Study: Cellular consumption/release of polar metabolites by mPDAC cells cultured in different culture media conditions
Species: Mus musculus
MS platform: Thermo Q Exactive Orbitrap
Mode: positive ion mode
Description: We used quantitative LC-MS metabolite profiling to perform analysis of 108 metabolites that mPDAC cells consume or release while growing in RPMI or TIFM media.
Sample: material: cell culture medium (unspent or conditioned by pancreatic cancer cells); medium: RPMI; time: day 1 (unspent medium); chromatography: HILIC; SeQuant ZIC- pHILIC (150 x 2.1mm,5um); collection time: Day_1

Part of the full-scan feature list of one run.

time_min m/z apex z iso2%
7.48 179.056 1.5e5 - -
7.48 181.100 6.9e4 - -
7.48 228.098 6.3e4 - -
7.48 192.112 6.0e4 - -
7.48 401.888 4.6e4 - -
7.50 184.072 6.1e5 1 -
7.50 128.954 4.0e5 - -
7.50 145.098 1.9e5 - -
7.50 104.067 1.1e5 - -
7.50 302.148 1.0e5 - -
7.50 179.049 5.5e4 - -
7.52 98.072 6.3e4 - -
7.52 104.061 6.2e4 - -
7.52 104.082 5.7e4 - -
7.52 128.082 5.5e4 - -
7.52 212.067 5.2e4 - -
7.52 144.928 4.9e4 - -
7.54 283.073 2.4e5 - -
7.54 162.097 8.6e4 - -
7.54 132.066 7.4e4 - -
7.54 226.141 6.2e4 - -
7.54 234.186 4.9e4 - -
7.56 137.083 1.2e5 - -
7.56 112.087 1.2e5 - -
7.56 346.195 8.2e4 - -
7.56 156.102 4.7e4 - -
7.58 243.080 2.5e5 - -
7.58 162.078 1.2e5 - -
7.58 104.074 1.0e5 - -
7.58 182.132 7.3e4 - -
7.58 125.091 4.7e4 - -
7.60 236.145 1.6e5 - -
7.60 247.149 1.4e5 - -
7.60 286.153 7.0e4 - -
7.62 264.156 4.6e5 - -
7.62 118.074 2.6e5 - -
7.62 378.170 1.4e5 - -
7.64 129.102 2.2e5 - -
7.64 195.135 1.9e5 - -
7.64 157.170 9.0e4 - -
7.64 76.076 6.7e4 - -
7.64 75.114 4.8e4 - -
7.66 158.154 5.2e5 - -
7.66 170.093 4.5e5 - -
7.66 265.102 1.7e5 - -
7.66 164.130 1.2e5 - -
7.66 174.088 1.2e5 - -
7.66 360.199 1.1e5 - -
7.66 177.116 1.0e5 - -
7.66 172.153 8.0e4 - -
7.66 508.365 7.7e4 - -
7.66 188.129 7.7e4 - -
7.66 135.103 7.0e4 - -
7.66 177.124 6.9e4 - -
7.68 250.115 2.4e5 - -
7.68 196.064 1.7e5 - -
7.68 195.088 1.6e5 - -
7.68 243.120 1.3e5 - -
7.68 215.095 1.3e5 - -
7.68 278.158 8.5e4 - -
7.68 232.648 7.9e4 - -
7.68 89.079 7.2e4 - -
7.68 72.699 6.8e4 - -
7.68 172.110 6.6e4 - -
7.68 163.076 5.9e4 - -
7.68 121.251 5.5e4 - -
7.68 74.207 5.4e4 - -
7.68 74.234 5.3e4 - -
7.70 329.175 6.1e5 - -
7.70 119.084 4.8e5 - -
7.70 278.145 3.7e5 - -
7.70 212.106 1.9e5 - -
7.70 122.100 1.8e5 - -
7.70 202.043 1.6e5 - -
7.70 411.286 1.3e5 - -
7.70 424.003 1.3e5 - -
7.70 662.498 1.2e5 - -
7.70 188.492 1.1e5 - -
7.70 469.807 1.1e5 - -
7.70 341.053 1.0e5 - -
7.70 216.327 1.0e5 - -
7.70 301.949 9.6e4 - -
7.70 70.064 9.5e4 - -
7.70 301.152 9.4e4 - -
7.70 320.606 9.3e4 - -
7.70 463.948 9.1e4 - -
7.70 329.139 8.5e4 - -
7.70 78.099 6.3e4 - -
7.70 159.553 6.3e4 - -
7.70 73.917 5.9e4 - -
7.72 76.094 3.5e5 - -
7.72 865.306 1.9e5 - -
7.72 162.051 1.7e5 - -
7.72 212.087 1.6e5 - -
7.72 304.120 1.3e5 - -
7.72 168.069 1.3e5 - -
7.72 469.815 1.1e5 - -
7.72 245.150 1.0e5 - -
7.72 356.372 9.1e4 - -
7.72 384.582 8.7e4 - -
7.72 74.238 8.4e4 - -
7.72 246.134 8.2e4 - -
7.72 113.241 8.0e4 - -
7.72 85.206 8.0e4 - -
7.72 271.361 7.9e4 - -
7.72 903.635 7.4e4 - -
7.72 131.082 7.0e4 - -
7.72 179.951 6.9e4 - -
7.72 188.092 6.8e4 - -
7.72 464.267 6.4e4 - -
7.72 169.843 6.3e4 - -
7.74 118.093 2.7e5 - -
7.74 455.422 2.7e5 - -
7.74 300.244 2.1e5 - -
7.74 130.087 1.8e5 - -
7.74 204.107 1.4e5 - -
7.74 189.124 1.1e5 - -
7.74 115.982 9.5e4 - -
7.74 225.124 9.4e4 - -
7.74 199.145 9.3e4 - -
7.74 138.038 9.1e4 - -
7.74 237.908 8.2e4 - -
7.74 97.533 7.9e4 - -
7.74 85.202 7.8e4 - -
7.74 150.226 7.7e4 - -
7.74 98.825 7.7e4 - -
7.74 208.134 7.4e4 - -
7.74 137.989 7.3e4 - -
7.74 74.218 6.9e4 - -
7.74 166.974 6.8e4 - -
7.74 79.115 6.2e4 - -
7.74 74.540 6.1e4 - -
7.74 419.316 5.6e4 - -
7.76 118.099 4.5e5 - -
7.76 382.098 2.6e5 - -
7.76 128.071 2.3e5 - -
7.76 315.159 2.0e5 - -
7.76 158.082 1.0e5 - -
7.76 226.108 1.0e5 - -
7.76 206.237 9.4e4 - -
7.76 489.213 9.3e4 - -
7.76 196.081 8.7e4 - -
7.76 227.563 8.2e4 - -
7.76 200.129 8.1e4 - -
7.76 88.810 7.8e4 - -
7.76 98.002 6.3e4 - -
7.76 130.062 6.1e4 - -
7.78 232.118 6.7e5 - -
7.78 322.088 1.7e5 - -
7.78 267.146 1.6e5 - -
7.78 118.070 1.5e5 - -
7.78 118.103 1.2e5 - -
7.78 174.076 9.3e4 - -
7.78 167.037 8.6e4 - -
7.78 119.962 8.5e4 - -
7.78 74.615 8.1e4 - -
7.78 183.161 7.1e4 - -
7.80 214.108 3.5e5 - -
7.80 278.081 1.9e5 - -
7.80 278.099 1.9e5 - -
7.80 221.093 1.6e5 - -
7.80 278.059 1.4e5 - -
7.80 278.171 1.3e5 - -
7.80 162.097 1.1e5 - -
7.80 356.102 1.0e5 - -
7.80 85.212 6.2e4 - -
7.82 152.102 3.5e5 - -
7.82 336.326 9.8e4 - -
7.82 142.117 7.7e4 - -
7.82 85.199 6.8e4 - -
7.82 176.092 6.1e4 - -
7.82 121.900 5.5e4 - -
7.84 175.072 3.0e5 - -
7.84 134.081 1.4e5 - -
7.84 753.776 1.0e5 - -
7.86 132.067 3.2e5 - -
7.86 216.124 2.4e5 - -
7.86 197.054 1.8e5 - -
7.88 267.159 1.6e5 - -
7.88 103.087 8.2e4 - -
7.89 400.888 2.2e5 - -
7.89 246.243 9.4e4 - -
7.91 638.255 2.3e5 - -
7.91 90.092 2.0e5 - -
7.91 227.133 1.2e5 - -
7.91 148.118 1.2e5 - -
7.91 197.557 1.1e5 - -
7.91 138.052 8.0e4 - -
7.91 82.284 6.5e4 - -
7.93 116.103 5.0e5 - -
7.93 143.082 1.9e5 - -
7.95 182.112 5.7e5 - -
7.95 113.071 4.6e5 - -
7.95 185.093 3.6e5 - -
7.95 424.142 3.5e5 - -
7.95 257.125 2.3e5 - -
7.95 98.801 1.4e5 - -
7.95 103.912 1.4e5 - -
7.95 85.185 1.2e5 - -
7.95 71.073 1.2e5 - -
7.97 245.125 4.6e5 - -
7.97 354.203 4.1e5 - -
7.97 160.035 3.4e5 - -
7.97 226.149 3.4e5 - -
7.97 159.500 3.0e5 - -
7.97 159.617 2.8e5 - -
7.97 553.988 2.7e5 - -
7.97 256.781 2.1e5 - -
7.97 350.413 2.1e5 - -
7.97 168.776 1.9e5 - -
7.97 98.810 1.9e5 - -
7.97 85.196 1.8e5 - -
7.97 149.338 1.8e5 - -
7.97 245.196 1.7e5 - -
7.97 144.157 1.6e5 - -
7.97 93.019 1.5e5 - -
7.97 74.228 1.4e5 - -
7.97 74.852 1.4e5 - -
7.97 85.219 1.2e5 - -
7.97 74.540 1.2e5 - -
7.97 72.399 1.2e5 - -
7.99 159.558 5.3e5 - -
7.99 99.056 4.4e5 - -
7.99 638.242 4.3e5 - -
7.99 142.134 3.6e5 - -
7.99 165.105 2.9e5 - -
7.99 865.333 2.4e5 - -
7.99 146.713 2.1e5 - -
7.99 111.360 1.8e5 - -
7.99 360.177 1.7e5 - -
7.99 162.562 1.7e5 - -
7.99 216.327 1.6e5 - -
7.99 232.649 1.6e5 - -
7.99 80.150 1.5e5 - -
7.99 98.002 1.5e5 - -
7.99 87.603 1.4e5 - -
7.99 81.207 1.3e5 - -
7.99 99.431 1.3e5 - -
7.99 89.217 1.3e5 - -
7.99 83.752 1.2e5 - -
8.01 247.141 4.8e5 - -
8.01 159.563 4.1e5 - -
8.01 194.048 3.5e5 - -
8.01 215.100 3.3e5 - -
8.01 662.504 3.2e5 - -
8.01 306.031 3.1e5 - -
8.01 250.890 2.4e5 - -
8.01 350.419 2.4e5 - -
8.01 411.561 2.1e5 - -
8.01 92.482 2.1e5 - -
8.01 130.864 2.1e5 - -
8.01 586.855 1.9e5 - -
8.01 384.581 1.9e5 - -
8.01 97.533 1.9e5 - -
8.01 128.709 1.9e5 - -
8.01 102.889 1.9e5 - -
8.01 90.042 1.8e5 - -
8.01 104.427 1.8e5 - -
8.01 173.116 1.7e5 - -
8.01 287.218 1.6e5 - -
8.01 301.952 1.6e5 - -
8.01 194.103 1.2e5 - -
8.03 523.468 2.9e5 - -
8.03 159.620 2.6e5 - -
8.03 453.406 2.3e5 - -
8.03 753.776 2.3e5 - -
8.03 294.445 2.3e5 - -
8.03 865.302 2.3e5 - -
8.03 205.905 2.1e5 - -
8.03 184.730 2.1e5 - -
8.03 424.009 1.9e5 - -
8.03 107.608 1.9e5 - -
8.03 188.444 1.9e5 - -
8.03 158.611 1.8e5 - -
8.03 437.019 1.8e5 - -
8.03 237.907 1.8e5 - -
8.03 176.483 1.8e5 - -
8.03 264.963 1.8e5 - -
8.03 98.827 1.8e5 - -
8.03 341.017 1.7e5 - -
8.03 115.618 1.7e5 - -
8.03 192.273 1.7e5 - -
8.03 86.420 1.4e5 - -
8.03 85.261 1.4e5 - -
8.03 81.562 1.4e5 - -
8.03 79.115 1.4e5 - -
8.03 150.225 1.3e5 - -
8.03 88.810 1.2e5 - -
8.05 159.561 5.7e5 - -
8.05 212.140 5.3e5 - -
8.05 662.516 2.5e5 - -
8.05 221.040 2.3e5 - -
8.05 159.503 2.1e5 - -
8.05 165.625 1.8e5 - -
8.05 85.209 1.8e5 - -
8.05 384.586 1.8e5 - -
8.05 464.253 1.8e5 - -
8.05 192.271 1.7e5 - -
8.05 309.148 1.7e5 - -
8.05 211.764 1.7e5 - -
8.05 159.552 1.7e5 - -
8.05 92.482 1.6e5 - -
8.05 256.784 1.3e5 - -
8.05 75.805 1.3e5 - -
8.05 152.945 1.3e5 - -
8.05 86.032 1.2e5 - -
8.07 332.176 5.3e5 - -
8.07 121.077 4.9e5 - -
8.07 158.101 4.4e5 - -
8.07 121.123 2.8e5 - -
8.07 424.001 2.7e5 - -
8.07 98.832 1.9e5 - -
8.07 85.193 1.9e5 - -
8.07 139.018 1.7e5 - -
8.07 201.088 1.5e5 - -
8.07 506.439 1.3e5 - -
8.07 73.610 1.2e5 - -
8.07 91.725 9.8e4 - -
8.09 121.079 3.7e5 - -
8.09 333.170 3.1e5 - -
8.09 160.097 2.7e5 - -
8.09 469.812 1.9e5 - -
8.09 90.092 1.8e5 - -
8.09 85.224 1.7e5 - -
8.09 186.096 1.6e5 - -
8.09 197.555 1.5e5 - -
8.09 108.151 1.5e5 - -
8.09 133.073 1.3e5 - -
8.09 94.785 1.2e5 - -
8.11 367.129 5.7e5 - -
8.11 437.231 5.2e5 - -
8.11 166.108 4.1e5 - -
8.11 287.153 3.0e5 - -
8.11 366.187 2.4e5 - -
8.11 271.361 1.8e5 - -
8.11 188.492 1.5e5 - -
8.11 261.054 1.4e5 - -
8.11 155.107 1.2e5 - -
8.13 443.245 6.3e5 - -
8.13 505.262 3.4e5 - -
8.13 444.239 1.6e5 - -
8.15 444.165 6.8e5 - -
8.15 140.082 4.7e5 - -
8.15 235.081 3.9e5 - -
8.15 360.124 3.2e5 - -
8.15 675.288 2.9e5 - -
8.15 508.223 2.2e5 - -
8.15 219.133 2.2e5 - -
8.15 189.124 2.1e5 - -
8.15 613.194 2.0e5 - -
8.15 526.192 2.0e5 - -
8.15 143.082 1.8e5 - -
8.15 366.131 1.7e5 - -
8.15 227.133 1.4e5 - -
8.15 98.816 1.3e5 - -
8.15 280.140 1.2e5 - -
8.17 322.168 6.8e5 - -
8.17 556.234 5.4e5 - -
8.17 667.303 4.8e5 - -
8.17 182.072 4.2e5 - -
8.17 426.228 3.7e5 - -
8.17 443.168 3.7e5 - -
8.17 674.290 2.5e5 - -
8.17 305.154 2.2e5 - -
8.17 163.098 2.2e5 - -
8.17 614.191 2.0e5 - -
8.17 338.191 1.7e5 - -
8.17 262.067 1.7e5 - -
8.17 167.048 1.6e5 - -
8.17 495.137 1.5e5 - -
8.17 521.119 1.5e5 - -
8.17 168.069 1.4e5 - -
8.17 138.048 1.2e5 - -
8.17 177.116 1.2e5 - -
8.17 232.649 1.0e5 - -
8.17 217.119 9.7e4 - -
8.17 377.167 8.1e4 - -
8.19 343.147 3.8e5 - -
8.19 503.243 3.6e5 - -
8.19 170.093 3.0e5 - -
8.19 104.061 2.7e5 - -
8.19 193.095 2.5e5 - -
8.19 196.049 1.4e5 - -
8.19 121.065 1.1e5 - -
8.19 609.236 8.0e4 - -
8.19 160.181 7.0e4 - -
8.21 119.050 3.8e5 - -
8.21 278.097 3.6e5 - -
8.21 258.052 3.4e5 - -
8.21 250.052 3.1e5 - -
8.21 236.073 2.4e5 - -
8.21 391.163 2.3e5 - -
8.21 206.082 2.1e5 - -
8.21 342.195 2.1e5 - -
8.21 134.082 1.9e5 - -
8.21 181.109 1.8e5 - -
8.21 306.182 1.4e5 - -
8.21 199.108 1.2e5 - -
8.21 163.054 9.5e4 - -
8.21 754.031 8.9e4 - -
